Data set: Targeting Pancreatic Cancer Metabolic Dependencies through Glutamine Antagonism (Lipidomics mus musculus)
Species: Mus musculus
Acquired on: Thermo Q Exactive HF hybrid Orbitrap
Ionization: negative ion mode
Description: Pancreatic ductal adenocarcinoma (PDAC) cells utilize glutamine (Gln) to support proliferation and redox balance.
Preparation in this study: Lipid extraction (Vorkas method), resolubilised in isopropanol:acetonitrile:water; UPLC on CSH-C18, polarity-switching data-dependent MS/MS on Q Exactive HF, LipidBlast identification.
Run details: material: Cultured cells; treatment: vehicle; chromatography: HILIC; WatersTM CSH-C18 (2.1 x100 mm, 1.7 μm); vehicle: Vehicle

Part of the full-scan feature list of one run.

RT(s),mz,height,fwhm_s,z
77,800.9806,1.9e4,6,-
77,405.1405,1.8e4,29,-
77,376.9671,1.7e4,10,-
77,880.9393,1.5e4,6,-
79,854.9315,7.2e4,6,-
79,772.9282,6.8e4,8,-
79,808.9678,6.3e4,8,-
79,936.9346,6.1e4,6,-
79,540.9335,6.1e4,8,-
79,988.9475,4.6e4,6,-
79,922.9187,4.2e4,8,-
79,890.9708,4.1e4,6,-
79,974.9319,3.4e4,6,-
79,1004.9208,3.1e4,5,-
79,720.9144,3.0e4,5,-
79,972.9737,2.9e4,6,-
79,706.8988,2.3e4,6,-
79,816.9546,9.4e3,8,-
79,391.1743,8.2e3,13,-
80,810.9262,7.1e4,6,-
80,728.9229,6.4e4,7,-
80,726.9644,6.2e4,8,-
80,758.9125,6.1e4,9,-
80,840.9155,6.1e4,8,-
80,892.9290,5.9e4,8,-
80,608.9216,5.8e4,9,-
80,826.9000,5.7e4,6,-
80,676.9091,5.4e4,7,-
80,428.9407,4.6e4,9,-
80,630.9454,4.5e4,9,-
80,908.9032,4.5e4,6,-
80,712.9489,4.4e4,8,-
80,744.8972,4.3e4,6,-
80,796.9106,4.2e4,4,-
80,894.8878,3.6e4,4,-
80,794.9521,3.4e4,8,-
80,409.1409,3.2e4,40,-
80,876.9553,3.2e4,8,-
80,990.9062,2.9e4,6,-
80,398.9512,2.9e4,9,-
80,458.9306,2.6e4,9,-
80,407.1403,2.3e4,44,-
80,774.8861,2.2e4,6,-
80,862.9401,2.0e4,8,-
80,788.9022,1.9e4,9,-
80,698.9331,1.7e4,9,-
80,632.9039,1.3e4,6,-
80,466.9386,1.3e4,9,-
80,624.8952,1.3e4,7,-
80,408.1425,1.2e4,34,-
82,480.9543,6.2e4,9,-
82,496.9285,6.0e4,7,-
82,646.9196,5.6e4,7,-
82,526.9179,4.3e4,9,-
82,594.9060,3.7e4,6,-
82,564.9163,3.2e4,6,-
82,812.8847,3.0e4,6,-
82,662.8938,2.8e4,6,-
82,548.9421,2.5e4,9,-
82,714.9074,2.4e4,6,-
82,512.9023,2.0e4,6,-
82,444.9150,1.5e4,4,-
82,376.9274,1.0e4,4,-
82,718.8939,9.3e3,12,-
82,786.9649,8.9e3,9,-
82,395.1251,8.2e3,18,-
83,472.9671,9.9e3,5,-
83,568.9034,9.7e3,4,-
83,552.9302,9.4e3,4,-
83,582.9192,8.0e3,4,-
84,412.1639,1.7e4,10,-
84,406.1420,7.5e3,38,-
86,510.2290,1.7e4,12,1
86,362.1766,1.1e4,11,1
87,413.2451,1.3e4,7,1
87,392.1332,8.4e3,12,-
88,354.9478,2.3e4,5,-
88,398.8815,1.2e4,7,-
89,404.1872,5.7e4,12,1
89,455.2560,1.8e4,8,1
89,397.1084,1.7e4,20,1
89,466.3542,7.4e3,7,1
91,354.0616,1.2e4,37,-
91,401.1721,7.0e3,7,-
92,374.2453,5.3e4,8,1
92,378.1538,1.3e4,8,-
92,420.2510,9.3e3,8,-
92,375.1792,8.2e3,5,-
92,361.1637,7.8e3,7,-
92,434.2664,6.9e3,7,-
93,355.1120,1.6e4,8,-
93,437.2410,1.2e4,8,1
93,409.1670,1.0e4,16,-
93,417.1029,9.7e3,8,-
95,382.1310,3.7e4,8,1
95,477.2685,2.8e4,8,1
95,365.1406,2.4e4,8,1
95,501.1351,2.1e4,9,1
95,376.0435,7.0e3,47,-
95,357.1090,6.6e3,8,-
96,409.1086,6.6e3,8,-
96,593.2741,6.3e3,9,1
97,362.1625,2.5e4,12,1
97,427.1752,9.5e3,9,-
97,397.1340,8.9e3,9,-
100,569.2741,2.8e4,9,1
100,643.2901,1.0e4,9,1
100,611.3428,9.7e3,8,-
100,494.3857,7.9e3,8,1
100,421.1556,7.7e3,7,1
100,553.8756,6.4e3,8,-
101,369.1275,5.9e4,9,1
101,423.1828,2.4e4,9,1
101,645.3276,2.2e4,8,1
101,529.1471,1.5e4,10,1
101,564.2618,1.0e4,8,1
101,451.1308,1.0e4,9,1
101,453.1005,7.3e3,8,-
101,663.2926,6.6e3,8,1
103,431.1183,4.0e4,8,1
103,619.2898,3.9e4,8,1
103,461.1597,3.8e4,10,1
103,359.1880,2.8e4,16,1
103,543.1629,2.4e4,9,1
103,611.1507,1.0e4,9,1
103,447.1441,9.6e3,16,-
103,478.1497,8.3e3,8,-
103,431.1277,8.1e3,8,-
103,535.1034,7.2e3,9,1
103,469.1580,6.6e3,10,-
103,519.1181,6.5e3,10,-
104,555.2734,1.7e4,9,1
104,441.1908,1.1e4,12,1
104,411.1497,9.1e3,10,-
104,625.3589,7.0e3,8,1
104,454.1052,7.0e3,10,-
105,481.2576,1.2e4,9,-
107,376.1778,2.3e4,13,1
107,595.2899,1.6e4,10,1
108,593.1615,2.2e4,9,1
109,382.2755,1.4e4,8,1
109,428.2445,1.2e4,8,1
112,388.1559,3.0e4,8,1
112,557.1785,2.3e4,10,1
112,437.1983,1.7e4,10,1
112,390.3230,1.4e4,8,1
112,492.1654,1.2e4,10,1
112,445.1436,1.0e4,10,1
112,639.1821,1.0e4,12,1
112,376.3070,6.9e3,8,1
112,755.3620,6.5e3,7,1
113,383.1433,6.7e4,9,1
113,445.1341,3.9e4,10,1
113,673.3588,2.3e4,8,1
113,465.1463,1.3e4,9,1
113,625.1663,1.1e4,10,1
113,490.1943,8.2e3,9,-
113,467.1159,8.1e3,9,-
113,533.1339,7.0e3,9,1
113,547.1499,6.6e3,9,-
114,475.1751,4.4e4,12,1
114,373.2033,2.3e4,22,-
114,553.8755,1.5e4,7,-
114,539.8597,1.3e4,17,-
114,455.2066,9.1e3,10,-
114,423.1618,7.4e3,9,-
114,468.1207,7.3e3,9,-
114,483.1738,6.8e3,8,-
114,549.1192,6.5e3,10,-
116,387.2190,1.9e4,21,1
116,390.1936,1.6e4,10,-
116,363.1745,1.2e4,8,-
117,381.2802,3.2e4,8,1
117,485.2828,1.3e4,9,-
117,425.1656,6.8e3,8,-
120,621.3051,5.1e4,10,1
120,485.0691,7.8e3,8,-
121,525.2636,1.0e4,9,-
122,449.3129,3.7e4,8,1
122,452.3378,2.6e4,5,1
122,424.3068,2.4e4,7,-
122,626.4793,2.4e4,7,1
122,376.2258,1.9e4,12,-
122,482.3485,1.9e4,5,-
122,441.2970,1.7e4,7,-
122,491.3593,1.7e4,8,1
122,455.0136,1.4e4,13,-
122,439.2813,1.4e4,7,-
122,463.2485,1.2e4,8,-
122,831.5546,1.1e4,5,-
122,437.0795,1.0e4,8,-
122,460.2835,1.0e4,8,-
122,446.2582,9.9e3,7,-
122,371.0659,9.5e3,9,-
122,668.5299,9.1e3,7,-
122,358.1511,9.0e3,10,-
122,374.2387,8.4e3,9,-
122,381.0094,8.3e3,8,-
122,460.2739,8.0e3,8,-
122,447.0640,7.8e3,10,-
122,654.5140,7.3e3,7,-
122,536.2275,7.2e3,9,-
122,739.4435,6.9e3,8,-
124,398.2831,7.0e4,8,1
124,428.2762,6.4e4,8,1
124,438.3224,5.6e4,7,1
124,455.3127,5.2e4,7,-
124,425.3018,4.5e4,7,1
124,373.0105,3.1e4,12,1
124,505.3751,2.0e4,10,1
124,640.4953,1.8e4,7,1
124,771.6266,1.8e4,7,1
124,757.6104,1.7e4,5,1
124,401.2575,1.5e4,8,1
124,679.3082,1.4e4,8,1
124,448.9968,1.2e4,10,-
124,373.0452,1.1e4,12,1
124,785.6414,1.1e4,5,-
124,419.3201,1.1e4,8,-
124,391.1740,1.1e4,10,-
124,446.2678,1.0e4,8,-
124,466.3171,8.9e3,5,-
124,480.3331,8.5e3,8,-
124,564.2588,7.8e3,9,-
124,469.2658,6.5e3,8,-
124,363.2155,6.3e3,7,-
125,702.5142,5.0e4,5,1
125,688.4985,4.4e4,7,1
125,571.2891,4.0e4,8,1
125,522.2837,2.9e4,7,1
125,705.4886,2.9e4,5,1
125,421.2995,2.3e4,8,-
125,526.3150,2.1e4,8,1
125,386.1004,1.9e4,5,-
125,408.4612,1.9e4,7,-
125,550.2433,1.9e4,9,1
125,408.1676,1.5e4,8,-
125,438.2648,1.5e4,7,-
125,770.5018,1.4e4,7,1
125,678.4701,1.2e4,8,-
125,784.5174,8.9e3,5,1
125,512.2993,8.0e3,9,-
125,409.2447,6.7e3,10,-
125,483.2733,6.5e3,12,-
125,393.2928,6.2e3,12,-
126,489.1906,4.0e4,9,1
126,503.2063,3.1e4,9,1
126,571.1940,1.8e4,9,1
126,698.9117,1.4e4,14,-
126,701.3896,1.1e4,7,1
126,387.0262,8.7e3,12,-
126,367.2312,6.8e3,9,-
126,653.1975,6.6e3,9,-
127,397.1586,3.8e4,9,1
127,459.1495,2.4e4,11,1
127,367.2441,1.2e4,31,-
127,451.2137,1.0e4,8,-
127,401.2346,9.8e3,9,1
127,585.2097,9.4e3,9,-
127,479.1617,8.3e3,10,-
127,506.1806,8.2e3,9,-
127,459.1595,7.2e3,12,-
129,424.1777,6.9e4,10,1
129,509.2886,4.7e4,8,1
129,381.1135,1.6e4,18,-
130,552.3311,2.1e4,13,1
130,355.2281,1.8e4,7,1
130,448.3437,1.3e4,8,1
130,538.3154,9.8e3,12,1
130,404.2091,7.6e3,12,-
131,396.2546,8.4e3,7,1
134,623.3210,1.2e4,12,1
134,539.8600,7.8e3,11,-
135,411.2544,9.8e3,8,1
135,450.2630,8.9e3,7,-
135,440.2810,6.2e3,7,1
137,500.2789,7.5e3,9,1
141,418.3542,5.4e4,8,1
141,404.3384,2.5e4,8,1
141,350.9359,9.4e3,192,1
141,390.3229,8.3e3,8,1
142,436.3435,6.6e4,8,1
143,460.2449,9.7e3,24,-
145,583.3261,1.6e4,7,1
145,387.2333,1.4e4,8,1
154,481.2995,2.3e4,7,-
154,418.9236,6.5e3,37,-
155,424.2859,3.5e4,8,-
156,762.5680,5.4e4,5,1
156,505.3748,2.9e4,11,-
156,586.3336,1.5e4,8,-
156,491.2797,1.4e4,9,-
156,977.6789,1.4e4,7,-
156,391.1738,1.3e4,11,-
156,352.9779,1.3e4,15,-
156,395.2587,1.3e4,8,-
156,431.2860,1.3e4,9,-
156,352.2129,1.2e4,11,-
156,404.2671,9.2e3,9,-
156,361.1634,8.5e3,11,-
156,969.6209,8.2e3,8,-
156,873.6014,7.2e3,7,-
158,827.6889,6.3e4,7,1
158,654.5107,5.9e4,7,1
158,776.5839,4.9e4,5,1
158,841.7044,4.8e4,7,1
158,480.3691,4.0e4,7,1
158,668.5261,3.7e4,7,1
158,463.3278,3.3e4,11,-
158,435.2751,2.7e4,7,-
158,498.3590,2.6e4,5,-
158,799.6573,2.5e4,7,1
158,739.4436,2.4e4,9,1
158,474.2890,2.4e4,8,-
158,474.2987,2.2e4,7,-
158,488.3049,2.0e4,9,-
158,460.3540,2.0e4,7,-
158,790.5995,1.9e4,5,-
158,464.3379,1.9e4,7,-
158,433.3357,1.9e4,9,1
158,419.3198,1.8e4,9,-
158,488.3147,1.8e4,7,-
158,508.3638,1.7e4,7,-
158,632.5625,1.6e4,8,-
158,464.3743,1.6e4,6,-
158,465.0626,1.5e4,8,-
158,430.2921,1.5e4,9,-
158,521.2750,1.3e4,8,-
158,421.2598,1.3e4,7,-
158,803.6443,1.2e4,7,-
158,373.0450,1.1e4,11,-
158,504.3807,1.0e4,7,-
158,449.3603,1.0e4,7,-
158,595.2651,9.1e3,11,-
158,464.0089,8.7e3,7,-
158,737.4273,7.8e3,9,-
158,468.3329,7.5e3,7,-
158,481.2781,7.0e3,8,-
159,553.8747,6.8e4,7,-
159,491.3590,3.1e4,9,-
159,449.3128,2.7e4,8,-
159,539.8595,2.5e4,12,-
159,646.5783,1.7e4,7,-
159,438.3225,1.7e4,8,-
159,887.6169,1.5e4,8,-
159,402.2699,1.4e4,11,-
159,901.6326,1.3e4,7,-
159,518.3461,1.2e4,8,-
159,963.6639,1.2e4,7,-
159,358.1511,1.2e4,9,-
159,496.3641,1.0e4,7,-
159,371.0658,9.8e3,11,-
159,600.3501,8.1e3,7,-
159,512.3736,7.8e3,8,-
159,391.1247,7.3e3,9,-
159,351.0838,7.1e3,11,-
159,395.1248,7.0e3,15,-
159,480.9544,6.9e3,15,-
159,532.9252,6.8e3,9,-
159,564.2593,6.7e3,12,-
159,568.2457,6.7e3,11,-
160,483.3435,3.3e4,8,-
160,429.2887,2.6e4,11,-
160,578.2746,2.1e4,11,-
160,469.3280,1.9e4,8,-
160,366.9933,1.4e4,12,-
160,421.2992,1.2e4,12,-
160,447.0640,9.7e3,12,-
160,407.2830,9.6e3,9,-
160,506.3771,8.0e3,11,-
160,564.3150,7.1e3,5,-
160,544.3129,6.6e3,12,-
160,358.9459,6.2e3,12,-
162,479.2835,4.1e4,7,1
162,477.3445,2.5e4,11,-
162,393.2853,1.6e4,11,-
162,592.2909,1.1e4,12,-
162,553.2954,1.1e4,12,-
162,409.2446,8.7e3,5,-
162,387.0263,8.4e3,13,-
162,502.9686,6.6e3,4,-
163,540.3309,5.3e4,7,1
163,480.3097,2.0e4,7,-
163,622.3344,1.4e4,5,1
163,462.2605,1.1e4,24,-
163,557.3211,8.7e3,5,1
164,636.3504,7.9e3,7,-
164,704.3376,6.3e3,5,-
166,553.8755,2.6e4,5,-
166,524.2996,9.0e3,9,1
167,358.2391,1.2e4,7,1
170,655.3944,2.3e4,8,1
170,641.3786,6.2e3,8,1
171,513.3695,2.3e4,8,1
171,566.3470,2.0e4,9,1
171,452.2787,2.0e4,8,1
171,669.4103,1.6e4,8,1
171,586.4006,1.5e4,8,-
171,737.3981,1.2e4,7,1
171,590.3812,1.1e4,8,1
